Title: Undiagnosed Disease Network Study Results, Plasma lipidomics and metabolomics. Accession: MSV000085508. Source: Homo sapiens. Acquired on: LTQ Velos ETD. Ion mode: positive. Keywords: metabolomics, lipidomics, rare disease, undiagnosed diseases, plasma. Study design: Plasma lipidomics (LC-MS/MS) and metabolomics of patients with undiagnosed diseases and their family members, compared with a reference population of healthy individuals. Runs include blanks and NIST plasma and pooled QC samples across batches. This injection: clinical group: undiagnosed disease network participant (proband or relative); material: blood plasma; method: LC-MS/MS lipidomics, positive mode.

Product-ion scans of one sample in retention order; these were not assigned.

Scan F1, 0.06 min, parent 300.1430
'156.087' '4' / '167.089' '5' / '237.152' '4' / '240.271' '9' / '241.171' '4' / '255.116' '7' / '264.108' '10' / '265.188' '9' / '282.190' '36' / '283.128' '100'

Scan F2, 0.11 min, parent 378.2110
'99.135' '32' / '101.034' '18' / '115.034' '30' / '123.076' '20' / '157.099' '21' / '248.223' '31' / '318.246' '26' / '343.242' '21' / '360.252' '100' / '361.200' '83'

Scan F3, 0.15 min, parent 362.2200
'97.068' '12' / '99.077' '12' / '112.973' '12' / '123.008' '11' / '156.949' '12' / '299.106' '9' / '302.066' '9' / '327.142' '24' / '344.240' '28' / '345.099' '100'

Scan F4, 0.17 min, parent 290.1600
'169.025' '17' / '185.083' '3' / '227.100' '20' / '255.172' '5' / '273.136' '100'

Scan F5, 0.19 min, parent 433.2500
'127.134' '16' / '210.954' '13' / '285.033' '14' / '313.148' '19' / '320.948' '22' / '345.092' '24' / '373.059' '29' / '375.134' '13' / '415.170' '100' / '416.200' '94'

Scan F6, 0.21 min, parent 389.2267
'277.134' '10' / '329.193' '23' / '331.261' '19' / '343.320' '12' / '344.381' '17' / '345.308' '10' / '354.221' '18' / '361.293' '12' / '371.176' '100' / '372.242' '95'

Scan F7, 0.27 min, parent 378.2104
'97.025' '21' / '99.085' '27' / '115.115' '27' / '157.059' '17' / '248.103' '25' / '315.180' '19' / '318.239' '20' / '343.207' '29' / '360.205' '100' / '361.249' '46'

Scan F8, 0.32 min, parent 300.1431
'223.196' '5' / '226.172' '8' / '237.155' '4' / '240.212' '6' / '254.245' '9' / '255.112' '15' / '264.192' '4' / '265.173' '6' / '282.204' '40' / '283.150' '100'

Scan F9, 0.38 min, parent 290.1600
'166.885' '2' / '169.005' '14' / '227.085' '26' / '245.147' '2' / '255.052' '4' / '272.105' '10' / '273.110' '100'

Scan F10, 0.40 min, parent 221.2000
'113.068' '7' / '149.013' '8' / '161.000' '12' / '163.122' '20' / '175.186' '30' / '177.196' '4' / '179.194' '16' / '193.250' '3' / '201.959' '4' / '203.093' '100'

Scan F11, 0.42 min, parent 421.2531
'321.194' '8' / '333.335' '19' / '359.285' '21' / '361.177' '41' / '363.243' '25' / '375.240' '23' / '377.190' '12' / '385.346' '15' / '403.226' '100' / '404.257' '27'

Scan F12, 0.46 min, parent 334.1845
'97.084' '39' / '101.064' '45' / '113.027' '41' / '141.060' '25' / '149.040' '36' / '167.014' '21' / '169.062' '29' / '171.030' '50' / '316.202' '43' / '317.202' '100'

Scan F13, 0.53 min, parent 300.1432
'198.938' '4' / '223.964' '4' / '237.134' '4' / '240.042' '4' / '241.064' '7' / '254.222' '5' / '255.100' '6' / '265.147' '7' / '282.172' '42' / '283.133' '100'

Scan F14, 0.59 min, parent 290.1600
'168.970' '11' / '185.030' '2' / '227.015' '22' / '255.054' '4' / '273.060' '100'

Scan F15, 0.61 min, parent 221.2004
'113.062' '14' / '134.865' '8' / '161.189' '25' / '163.025' '18' / '175.109' '28' / '179.098' '27' / '185.213' '7' / '193.168' '11' / '203.136' '100' / '204.114' '14'

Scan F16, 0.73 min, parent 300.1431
'153.070' '5' / '223.112' '6' / '224.769' '5' / '237.140' '6' / '240.143' '8' / '242.085' '5' / '254.224' '7' / '255.277' '6' / '282.187' '47' / '283.127' '100'

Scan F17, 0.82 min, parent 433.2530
'274.986' '15' / '320.992' '15' / '345.219' '17' / '359.376' '15' / '373.160' '28' / '375.190' '20' / '387.352' '12' / '397.380' '16' / '415.359' '100' / '416.296' '61'

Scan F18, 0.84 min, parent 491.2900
'343.041' '10' / '403.251' '22' / '431.125' '36' / '433.245' '18' / '447.353' '17' / '455.213' '15' / '456.195' '25' / '463.210' '11' / '473.102' '100' / '474.258' '40'

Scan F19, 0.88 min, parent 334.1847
'97.034' '45' / '99.067' '23' / '100.980' '43' / '112.972' '33' / '115.070' '42' / '166.992' '31' / '169.069' '33' / '171.007' '44' / '316.194' '43' / '317.178' '100'

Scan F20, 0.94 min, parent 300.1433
'178.116' '4' / '194.132' '4' / '222.177' '6' / '237.014' '4' / '240.061' '8' / '255.292' '10' / '257.787' '4' / '265.237' '9' / '282.098' '26' / '283.098' '100'

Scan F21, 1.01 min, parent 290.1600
'169.049' '11' / '227.039' '23' / '255.150' '7' / '273.156' '100'

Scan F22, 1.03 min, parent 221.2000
'109.077' '8' / '125.087' '7' / '133.067' '16' / '161.159' '14' / '163.092' '23' / '164.175' '10' / '165.129' '8' / '175.114' '24' / '179.135' '16' / '203.140' '100'

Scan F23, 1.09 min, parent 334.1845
'97.050' '27' / '101.101' '38' / '109.024' '22' / '112.979' '39' / '115.087' '33' / '169.092' '35' / '171.088' '44' / '299.210' '22' / '316.306' '36' / '317.217' '100'

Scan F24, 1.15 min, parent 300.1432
'240.216' '6' / '241.176' '4' / '242.150' '4' / '255.230' '12' / '259.093' '4' / '264.269' '8' / '265.206' '4' / '272.293' '6' / '282.229' '31' / '283.170' '100'

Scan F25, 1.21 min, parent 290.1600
'169.051' '11' / '185.081' '3' / '227.147' '17' / '255.157' '3' / '273.036' '100'

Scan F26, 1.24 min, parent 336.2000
'101.052' '16' / '114.983' '13' / '123.098' '18' / '155.020' '11' / '169.113' '10' / '273.101' '10' / '300.240' '12' / '301.155' '43' / '318.212' '100' / '319.184' '94'

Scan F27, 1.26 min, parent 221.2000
'109.085' '8' / '123.034' '7' / '159.072' '6' / '161.086' '14' / '162.992' '16' / '165.129' '7' / '175.106' '23' / '179.070' '17' / '193.173' '9' / '203.102' '100'

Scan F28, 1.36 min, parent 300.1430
'205.065' '3' / '240.244' '14' / '253.280' '4' / '254.304' '10' / '255.275' '11' / '258.196' '4' / '264.775' '4' / '281.031' '3' / '282.252' '25' / '283.228' '100'

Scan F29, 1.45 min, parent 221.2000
'113.068' '15' / '123.077' '11' / '133.113' '8' / '161.055' '21' / '163.136' '12' / '165.207' '11' / '175.176' '23' / '179.151' '15' / '203.138' '100' / '204.198' '8'

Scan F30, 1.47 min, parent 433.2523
'275.206' '11' / '303.239' '13' / '320.971' '14' / '345.214' '13' / '373.118' '28' / '389.230' '24' / '397.333' '13' / '398.183' '13' / '415.193' '100' / '416.239' '62'

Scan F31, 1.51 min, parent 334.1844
'97.003' '42' / '101.068' '45' / '112.965' '30' / '148.985' '30' / '167.039' '31' / '169.007' '33' / '170.985' '33' / '299.118' '27' / '316.296' '38' / '317.099' '100'

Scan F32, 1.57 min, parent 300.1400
'196.134' '4' / '224.813' '5' / '240.197' '9' / '241.034' '5' / '242.266' '5' / '255.262' '10' / '258.236' '4' / '264.233' '8' / '265.117' '11' / '283.232' '100'

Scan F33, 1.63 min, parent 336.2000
'97.136' '16' / '101.054' '11' / '112.896' '13' / '114.911' '23' / '123.060' '26' / '222.189' '11' / '300.240' '25' / '301.208' '21' / '318.216' '100' / '319.159' '70'

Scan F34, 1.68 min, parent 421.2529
'321.178' '6' / '333.322' '13' / '359.346' '7' / '361.240' '20' / '363.167' '16' / '375.236' '7' / '377.357' '8' / '385.359' '15' / '403.360' '100' / '404.285' '25'

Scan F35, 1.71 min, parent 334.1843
'97.043' '45' / '100.929' '45' / '109.034' '26' / '113.042' '30' / '114.958' '28' / '148.980' '29' / '168.993' '34' / '171.053' '52' / '316.184' '42' / '317.131' '100'

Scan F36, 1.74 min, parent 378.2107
'99.073' '34' / '115.074' '19' / '122.936' '15' / '141.100' '17' / '157.009' '18' / '248.178' '19' / '315.134' '17' / '343.204' '22' / '360.200' '100' / '361.184' '71'

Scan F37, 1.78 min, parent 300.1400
'222.845' '3' / '237.203' '5' / '240.203' '6' / '241.255' '3' / '254.270' '9' / '255.277' '5' / '259.150' '4' / '264.283' '3' / '282.131' '16' / '283.100' '100'

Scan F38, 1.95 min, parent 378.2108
'97.058' '21' / '99.103' '20' / '101.049' '17' / '113.032' '18' / '122.948' '22' / '141.099' '23' / '248.261' '21' / '318.253' '21' / '360.313' '100' / '361.180' '54'

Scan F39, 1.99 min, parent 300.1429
'139.022' '6' / '193.052' '6' / '241.032' '8' / '254.144' '13' / '255.126' '14' / '259.076' '6' / '265.134' '8' / '268.245' '6' / '282.205' '40' / '283.142' '100'

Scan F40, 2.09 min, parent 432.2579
'275.074' '15' / '320.964' '21' / '334.996' '32' / '370.238' '12' / '373.260' '16' / '375.032' '43' / '397.120' '19' / '398.260' '17' / '415.214' '87' / '416.241' '100'

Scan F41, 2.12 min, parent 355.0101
'247.124' '16' / '267.089' '4' / '293.027' '22' / '295.005' '48' / '309.020' '100' / '310.099' '10' / '311.084' '22' / '319.236' '4' / '336.218' '12' / '337.080' '65'

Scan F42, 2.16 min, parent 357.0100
'295.030' '45' / '297.071' '64' / '310.030' '20' / '311.017' '100' / '312.082' '19' / '313.073' '23' / '338.113' '21' / '339.075' '89' / '347.765' '36' / '357.011' '27'

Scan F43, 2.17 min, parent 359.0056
'297.003' '18' / '298.059' '6' / '299.047' '21' / '312.151' '12' / '313.048' '52' / '315.092' '6' / '323.203' '7' / '340.103' '18' / '341.151' '100' / '342.267' '39'

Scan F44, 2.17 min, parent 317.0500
'271.050' '22' / '289.061' '100' / '299.045' '26'

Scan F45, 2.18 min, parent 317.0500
'187.199' '3' / '189.136' '3' / '239.234' '3' / '252.937' '3' / '256.138' '3' / '271.043' '82' / '281.210' '3' / '289.072' '36' / '299.044' '100' / '300.121' '8'

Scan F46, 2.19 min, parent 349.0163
'215.015' '5' / '232.972' '3' / '260.937' '19' / '303.122' '4' / '304.337' '4' / '304.979' '100' / '313.099' '3' / '331.173' '19' / '340.142' '21' / '340.750' '13'

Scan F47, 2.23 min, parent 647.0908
'331.209' '48' / '347.086' '20' / '466.986' '22' / '529.119' '24' / '530.169' '21' / '539.210' '71' / '547.233' '45' / '615.318' '70' / '629.304' '100' / '630.320' '50'

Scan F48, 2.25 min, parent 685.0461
'284.215' '19' / '577.208' '22' / '639.125' '80' / '640.155' '15' / '641.152' '100' / '649.659' '18' / '666.653' '21' / '667.409' '57' / '668.285' '27' / '676.834' '20'

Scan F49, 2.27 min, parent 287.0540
'86.061' '3' / '127.997' '28' / '155.936' '18' / '225.145' '10' / '227.097' '12' / '241.153' '4' / '255.116' '17' / '269.098' '100' / '270.108' '4'

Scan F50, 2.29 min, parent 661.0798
'528.257' '22' / '553.327' '16' / '601.470' '15' / '617.186' '30' / '625.305' '14' / '626.425' '16' / '629.342' '39' / '642.512' '20' / '643.374' '100' / '644.324' '16'

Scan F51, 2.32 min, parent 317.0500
'122.038' '18' / '256.230' '8' / '271.090' '71' / '281.262' '10' / '285.110' '10' / '289.156' '29' / '298.247' '28' / '299.101' '100' / '300.212' '18' / '301.183' '10'

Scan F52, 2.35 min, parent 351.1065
'163.116' '42' / '164.123' '35' / '171.120' '41' / '191.089' '39' / '192.095' '100' / '193.101' '59' / '210.128' '61' / '211.134' '32' / '263.033' '34' / '307.022' '67'

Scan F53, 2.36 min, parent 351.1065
'171.122' '16' / '210.157' '100' / '211.126' '62' / '218.135' '11' / '293.152' '11' / '305.285' '15' / '307.086' '17' / '331.343' '30' / '332.364' '63' / '333.309' '50'

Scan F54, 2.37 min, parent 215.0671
'83.118' '16' / '96.966' '11' / '101.073' '22' / '118.948' '100' / '137.018' '2' / '164.969' '12' / '183.028' '4' / '185.000' '3' / '197.017' '6'

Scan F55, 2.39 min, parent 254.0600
'147.134' '23' / '155.978' '26' / '188.091' '31' / '190.115' '31' / '207.223' '9' / '208.171' '20' / '209.137' '39' / '219.223' '14' / '235.190' '36' / '236.150' '100'

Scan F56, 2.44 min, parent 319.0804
'99.004' '16' / '133.080' '14' / '157.008' '16' / '177.211' '16' / '199.179' '13' / '273.329' '15' / '283.241' '12' / '300.330' '32' / '301.261' '100' / '302.233' '71'

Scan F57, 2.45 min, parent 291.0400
'126.957' '5' / '164.962' '10' / '213.040' '65' / '259.045' '100' / '273.125' '14' / '274.157' '5'

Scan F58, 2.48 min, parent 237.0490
'104.084' '20' / '118.963' '22' / '177.066' '21' / '179.016' '22' / '181.016' '9' / '191.055' '13' / '195.154' '6' / '205.055' '100' / '209.173' '7' / '219.200' '71'

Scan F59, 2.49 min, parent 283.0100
'88.995' '59' / '132.971' '97' / '139.979' '5' / '166.013' '9' / '177.034' '100' / '195.045' '20' / '209.030' '10' / '221.056' '12' / '239.060' '16' / '265.103' '24'

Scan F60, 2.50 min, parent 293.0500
'97.004' '17' / '119.070' '6' / '128.953' '100' / '167.046' '6' / '197.057' '29' / '205.156' '7' / '215.068' '32' / '233.114' '6' / '243.018' '8' / '275.161' '6'

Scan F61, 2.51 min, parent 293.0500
'128.881' '27' / '197.048' '42' / '205.150' '8' / '211.090' '12' / '215.064' '100' / '233.129' '14' / '235.145' '8' / '243.114' '14' / '261.051' '98' / '275.135' '75'

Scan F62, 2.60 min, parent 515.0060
'104.992' '32' / '186.995' '100' / '268.998' '56'

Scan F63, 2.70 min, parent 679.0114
'104.992' '12' / '186.995' '48' / '268.998' '100'

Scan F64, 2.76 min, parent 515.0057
'104.992' '33' / '186.995' '100' / '268.998' '50'

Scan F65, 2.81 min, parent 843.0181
'514.931' '24' / '597.052' '5' / '678.091' '9' / '679.007' '100' / '713.291' '4' / '760.977' '58' / '783.290' '7' / '784.798' '4' / '799.337' '4' / '801.892' '4'

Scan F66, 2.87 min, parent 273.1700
'133.043' '41' / '189.163' '9' / '191.036' '18' / '213.161' '9' / '227.232' '39' / '229.081' '9' / '231.176' '7' / '245.129' '10' / '255.121' '100' / '256.148' '19'

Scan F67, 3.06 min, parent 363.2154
'104.992' '10' / '121.065' '10' / '123.080' '7' / '204.180' '10' / '204.939' '7' / '267.173' '7' / '309.184' '11' / '327.194' '13' / '345.205' '16' / '363.210' '100'

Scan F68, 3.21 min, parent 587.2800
'297.122' '19' / '298.126' '22' / '299.138' '67' / '300.141' '100' / '301.144' '45' / '463.206' '5' / '464.210' '5' / '527.253' '3' / '568.262' '4' / '587.275' '52'

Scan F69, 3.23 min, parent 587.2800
'299.193' '79' / '300.206' '100' / '301.188' '45' / '569.341' '3'

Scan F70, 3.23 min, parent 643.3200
'144.889' '20' / '165.825' '22' / '195.100' '25' / '198.906' '19' / '299.138' '64' / '331.044' '36' / '421.043' '21' / '570.157' '42' / '613.771' '21' / '643.317' '100'

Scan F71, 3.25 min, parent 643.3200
'511.308' '11' / '513.280' '8' / '544.921' '10' / '555.335' '8' / '567.285' '14' / '583.414' '11' / '585.156' '100' / '599.155' '9' / '625.190' '25' / '626.283' '9'

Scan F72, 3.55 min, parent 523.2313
'393.347' '12' / '409.191' '9' / '421.378' '9' / '435.319' '12' / '463.226' '40' / '465.291' '58' / '477.333' '12' / '487.308' '11' / '505.030' '100' / '506.015' '11'

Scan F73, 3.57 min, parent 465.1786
'331.108' '5' / '377.089' '3' / '387.175' '61' / '405.279' '3' / '408.170' '3' / '409.105' '52' / '433.143' '100' / '447.295' '6'

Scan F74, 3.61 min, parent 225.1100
'81.080' '71' / '97.093' '11' / '99.064' '26' / '109.042' '11' / '123.045' '9' / '124.995' '12' / '153.011' '100' / '165.090' '16' / '179.139' '18' / '207.059' '63'

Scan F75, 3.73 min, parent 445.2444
'121.100' '3' / '147.117' '2' / '157.100' '3' / '253.194' '29' / '271.205' '100' / '313.161' '3' / '385.307' '2' / '399.318' '2' / '409.305' '3' / '427.317' '5'

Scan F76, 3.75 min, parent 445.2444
'253.174' '9' / '271.263' '100' / '313.221' '5' / '385.284' '10' / '399.319' '24' / '409.307' '16' / '410.351' '5' / '427.313' '59' / '428.289' '27' / '429.246' '19'

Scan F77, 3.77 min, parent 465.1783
'331.113' '5' / '377.217' '3' / '387.171' '61' / '408.242' '3' / '409.128' '49' / '433.146' '100' / '447.322' '6'

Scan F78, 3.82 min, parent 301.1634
'197.149' '11' / '227.207' '10' / '240.273' '48' / '241.123' '28' / '243.100' '16' / '255.225' '26' / '259.168' '17' / '273.291' '13' / '283.149' '100' / '284.116' '49'

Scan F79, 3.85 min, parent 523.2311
'279.198' '17' / '335.366' '9' / '393.233' '15' / '435.292' '12' / '463.234' '42' / '465.132' '100' / '479.204' '15' / '487.314' '11' / '505.355' '75' / '514.701' '26'

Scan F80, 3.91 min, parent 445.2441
'123.041' '30' / '181.084' '28' / '183.062' '24' / '253.192' '23' / '271.206' '64' / '313.160' '25' / '316.182' '49' / '385.307' '36' / '409.307' '40' / '427.321' '100'

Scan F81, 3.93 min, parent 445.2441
'253.147' '6' / '271.171' '6' / '385.156' '21' / '387.170' '8' / '399.249' '13' / '409.310' '30' / '417.281' '6' / '427.218' '100' / '428.256' '77' / '429.122' '35'

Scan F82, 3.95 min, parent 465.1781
'331.211' '4' / '377.157' '3' / '387.270' '61' / '408.228' '5' / '409.200' '61' / '433.214' '100' / '447.359' '4'

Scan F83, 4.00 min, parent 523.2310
'435.285' '10' / '449.235' '6' / '463.312' '21' / '465.126' '100' / '479.284' '5' / '486.936' '5' / '504.426' '19' / '505.296' '24' / '506.340' '6' / '514.823' '7'

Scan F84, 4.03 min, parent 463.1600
'275.007' '19' / '351.039' '20' / '407.101' '100' / '463.163' '40'

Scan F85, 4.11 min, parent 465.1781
'331.133' '4' / '377.113' '3' / '387.206' '66' / '408.348' '6' / '409.142' '52' / '433.158' '100'

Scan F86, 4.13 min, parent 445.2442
'313.259' '9' / '357.311' '11' / '385.165' '18' / '387.263' '8' / '399.234' '12' / '409.322' '27' / '427.295' '100' / '428.273' '28' / '429.118' '30' / '436.899' '13'

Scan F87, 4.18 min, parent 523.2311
'393.272' '9' / '425.255' '6' / '435.276' '6' / '463.219' '28' / '465.127' '100' / '477.269' '5' / '479.394' '5' / '487.179' '9' / '504.556' '22' / '505.369' '29'

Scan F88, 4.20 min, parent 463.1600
'275.007' '19' / '351.039' '21' / '407.101' '100' / '463.163' '40'

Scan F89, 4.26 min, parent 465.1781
'331.128' '4' / '377.112' '3' / '387.207' '63' / '408.256' '6' / '409.142' '75' / '433.165' '100'

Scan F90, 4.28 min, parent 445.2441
'313.232' '8' / '385.115' '24' / '387.154' '9' / '391.346' '10' / '399.350' '16' / '409.269' '36' / '427.257' '100' / '428.421' '29' / '429.121' '29' / '436.887' '8'

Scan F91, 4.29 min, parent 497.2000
'97.005' '17' / '189.031' '20' / '197.057' '50' / '241.062' '14' / '245.093' '100' / '301.156' '38' / '401.208' '55' / '419.219' '16' / '440.131' '8' / '447.169' '12'

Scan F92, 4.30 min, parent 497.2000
'197.012' '13' / '301.119' '3' / '371.222' '3' / '401.261' '43' / '419.217' '100' / '440.180' '12' / '441.153' '15' / '447.189' '23' / '465.202' '54' / '479.219' '24'

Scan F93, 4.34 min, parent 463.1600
'275.007' '13' / '351.039' '21' / '407.101' '100' / '463.163' '26'

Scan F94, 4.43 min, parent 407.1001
'347.176' '3' / '351.017' '100' / '388.241' '2' / '389.293' '10'

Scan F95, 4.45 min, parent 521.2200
'265.319' '4' / '280.308' '5' / '459.477' '3' / '461.233' '12' / '463.305' '6' / '477.381' '3' / '485.350' '7' / '502.555' '100' / '503.516' '63' / '504.357' '8'

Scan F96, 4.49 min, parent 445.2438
'363.215' '12' / '383.122' '14' / '385.354' '16' / '387.150' '12' / '391.129' '13' / '399.476' '13' / '409.331' '30' / '427.388' '100' / '428.502' '34' / '429.230' '37'

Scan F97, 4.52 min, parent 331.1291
'83.035' '9' / '100.992' '4' / '174.931' '75' / '180.958' '7' / '227.010' '9' / '231.020' '40' / '275.036' '100' / '313.129' '7'

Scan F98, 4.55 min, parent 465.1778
'331.197' '3' / '377.174' '3' / '387.227' '46' / '405.360' '3' / '409.145' '100' / '429.345' '5' / '433.195' '70' / '446.539' '3' / '447.351' '19'

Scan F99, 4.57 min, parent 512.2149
'449.400' '8' / '452.144' '10' / '453.001' '8' / '454.490' '7' / '465.436' '9' / '467.430' '8' / '477.243' '9' / '494.357' '61' / '495.311' '100' / '503.428' '8'

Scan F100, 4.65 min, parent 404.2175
'123.049' '7' / '169.130' '8' / '311.790' '12' / '327.347' '8' / '341.200' '28' / '359.118' '19' / '369.228' '24' / '385.358' '14' / '386.318' '51' / '387.220' '100'
